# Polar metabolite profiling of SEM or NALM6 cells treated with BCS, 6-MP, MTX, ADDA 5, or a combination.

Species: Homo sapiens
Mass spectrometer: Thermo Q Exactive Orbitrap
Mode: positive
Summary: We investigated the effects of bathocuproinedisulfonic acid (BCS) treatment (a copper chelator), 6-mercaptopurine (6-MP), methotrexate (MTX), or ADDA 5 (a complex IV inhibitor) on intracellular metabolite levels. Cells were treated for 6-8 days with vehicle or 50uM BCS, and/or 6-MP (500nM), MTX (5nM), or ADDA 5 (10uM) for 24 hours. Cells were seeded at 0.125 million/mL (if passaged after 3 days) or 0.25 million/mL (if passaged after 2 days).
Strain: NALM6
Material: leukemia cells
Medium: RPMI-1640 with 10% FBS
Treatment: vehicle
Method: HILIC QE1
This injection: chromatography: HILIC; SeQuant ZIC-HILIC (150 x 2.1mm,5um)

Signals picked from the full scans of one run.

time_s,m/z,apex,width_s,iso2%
666,195.025,2.6e5,18,-
666,226.974,2.1e5,16,-
666,95.060,1.6e5,90,-
666,617.947,1.1e5,7,-
666,213.035,1.0e5,16,-
666,125.037,5.3e4,16,-
666,197.022,5.3e4,13,-
666,110.071,5.2e4,33,-
666,260.185,4.4e4,26,-
666,163.111,4.3e4,41,-
666,124.099,4.1e4,8,-
666,680.478,3.7e4,16,-
666,252.029,3.2e4,13,-
668,182.077,8.0e4,62,-
668,211.018,6.5e4,23,-
668,212.055,3.7e4,25,-
668,112.076,3.4e4,52,-
669,444.031,1.1e5,11,-
669,710.363,9.5e4,34,-
669,590.088,6.1e4,11,-
669,282.132,4.8e4,43,-
669,380.093,4.2e4,16,-
669,485.124,3.3e4,11,-
671,169.977,1.8e5,18,-
671,172.141,5.0e4,36,-
671,265.066,4.9e4,16,-
671,214.180,4.6e4,41,-
671,313.142,3.8e4,13,-
671,254.121,3.8e4,20,-
671,178.071,3.5e4,13,-
671,302.245,3.4e4,15,-
672,115.039,5.1e4,23,-
672,333.056,3.3e4,8,-
677,709.933,2.3e5,20,-
677,710.221,1.6e5,20,-
677,828.588,7.0e4,18,-
679,124.093,3.7e5,11,-
679,144.065,2.9e5,41,-
679,263.087,2.1e5,11,-
679,245.076,1.4e5,8,-
679,125.092,9.3e4,26,-
679,124.103,6.1e4,62,-
679,143.039,4.9e4,20,-
679,141.029,4.6e4,23,-
679,123.446,4.5e4,18,-
679,239.012,4.3e4,42,-
679,454.096,4.2e4,8,-
679,121.076,4.1e4,10,-
679,171.040,4.1e4,59,-
679,176.082,3.8e4,30,-
679,168.069,3.8e4,33,-
679,168.029,3.5e4,13,-
679,185.164,3.5e4,39,-
681,74.096,9.0e5,25,-
681,83.060,5.6e5,44,-
681,710.077,2.8e5,15,-
681,126.055,2.0e5,39,-
681,709.791,1.7e5,11,-
681,828.089,1.6e5,29,-
681,249.071,1.1e5,13,-
681,827.921,9.9e4,39,-
681,621.192,9.1e4,18,-
681,617.822,8.2e4,11,-
681,710.506,6.7e4,31,-
681,706.225,6.3e4,25,-
681,603.140,5.2e4,10,-
681,386.080,4.9e4,13,-
681,368.164,4.8e4,23,-
681,362.071,3.3e4,43,-
682,276.195,3.8e4,10,-
682,635.106,3.4e4,20,-
686,284.060,8.4e4,18,-
686,145.133,3.6e4,36,-
686,234.148,3.3e4,16,-
687,502.002,8.7e5,11,4
687,613.125,3.7e5,23,-
687,547.971,3.1e5,15,16
687,506.943,2.1e5,10,21
687,506.959,2.0e5,18,-
687,320.061,1.5e5,13,-
687,417.969,1.3e5,20,-
687,523.971,1.1e5,10,-
687,190.118,9.7e4,36,-
687,709.646,9.0e4,23,-
687,405.009,7.5e4,20,-
687,579.921,7.4e4,10,-
687,384.076,6.4e4,20,-
687,524.954,6.3e4,13,-
687,507.259,5.3e4,46,-
687,538.894,4.3e4,18,-
687,485.219,3.6e4,31,-
689,828.422,1.0e5,29,-
689,100.076,3.4e4,18,-
694,331.006,4.1e4,13,-
694,310.008,3.9e4,16,-
694,398.092,3.4e4,8,-
695,125.084,8.0e5,18,-
695,124.097,1.2e5,10,-
695,206.083,1.1e5,28,-
695,170.092,3.3e4,13,-
697,363.066,3.5e5,12,-
697,362.082,2.4e5,8,-
697,322.992,6.5e4,11,-
697,188.128,3.3e4,10,-
699,263.123,7.7e4,38,-
699,461.103,7.6e4,21,-
699,606.083,7.6e4,13,-
699,602.019,4.6e4,33,-
699,341.003,4.4e4,8,-
699,495.109,3.4e4,20,-
700,302.244,3.2e4,18,-
705,709.933,1.9e5,26,-
705,710.363,1.1e5,11,-
705,406.058,3.9e4,10,-
705,448.362,3.3e4,8,-
707,483.991,7.3e5,10,-
707,361.039,1.4e5,13,-
707,828.088,1.1e5,15,-
707,505.957,8.6e4,8,-
707,378.066,6.5e4,13,-
707,505.973,5.9e4,10,-
709,278.086,1.2e5,10,-
709,231.097,1.2e5,18,-
709,208.045,1.1e5,20,-
709,296.097,9.6e4,15,-
709,275.087,7.4e4,13,-
709,383.021,7.4e4,15,-
709,249.108,7.2e4,18,-
709,321.092,7.1e4,13,-
709,445.176,4.8e4,15,-
709,404.024,4.5e4,18,-
709,319.076,4.4e4,15,-
709,250.092,4.3e4,21,-
709,252.993,3.2e4,20,-
710,284.069,1.8e5,13,-
710,255.043,7.4e4,15,-
710,243.965,6.9e4,16,-
710,178.071,4.3e4,49,-
710,359.058,3.7e4,34,-
710,344.060,3.3e4,13,-
712,124.123,1.6e5,28,-
712,124.100,8.1e4,11,-
712,124.075,6.1e4,10,-
712,241.027,5.7e4,13,-
712,227.048,3.8e4,11,-
712,139.073,3.5e4,16,-
712,168.029,3.5e4,48,-
712,163.111,3.3e4,23,-
712,142.122,3.2e4,52,-
713,102.055,3.2e5,10,-
713,76.039,1.1e5,11,-
713,119.085,9.9e4,15,-
713,360.055,4.5e4,23,-
713,415.008,3.6e4,33,-
715,306.093,2.4e5,11,-
715,328.074,1.5e5,11,-
715,263.087,1.2e5,11,-
715,402.087,9.9e4,21,-
715,520.104,9.1e4,21,-
715,407.042,8.2e4,28,-
715,640.044,6.0e4,11,-
720,403.061,8.3e4,21,-
720,480.097,8.2e4,21,-
720,175.180,3.7e4,48,-
722,124.097,1.1e5,13,-
723,189.159,6.4e4,25,-
725,424.101,9.1e4,8,-
725,333.092,7.3e4,11,-
725,709.790,4.8e4,13,-
725,337.030,3.8e4,31,-
725,354.987,3.6e4,31,-
725,537.190,3.4e4,28,-
725,330.336,3.2e4,21,-
728,125.084,8.4e5,28,-
728,124.082,6.1e5,7,-
728,124.083,4.4e5,16,-
728,75.055,2.1e5,13,-
728,88.076,2.1e5,56,-
728,72.068,1.8e5,13,-
728,119.085,1.3e5,16,-
728,117.102,8.5e4,18,-
728,123.079,4.9e4,13,-
728,122.071,4.7e4,31,-
728,110.071,4.6e4,15,-
728,133.079,4.5e4,16,-
728,407.985,4.3e4,16,-
728,118.065,3.5e4,46,-
728,89.071,3.4e4,36,-
728,399.346,3.3e4,28,-
728,115.086,3.2e4,16,-
730,116.070,1.8e5,20,-
730,101.071,1.6e5,31,-
730,124.098,6.7e4,41,-
730,129.066,3.9e4,16,-
730,139.074,3.8e4,10,-
730,406.058,3.3e4,10,-
730,100.076,3.2e4,16,-
731,369.249,7.9e4,21,-
731,133.097,7.1e4,13,-
731,334.076,5.7e4,13,-
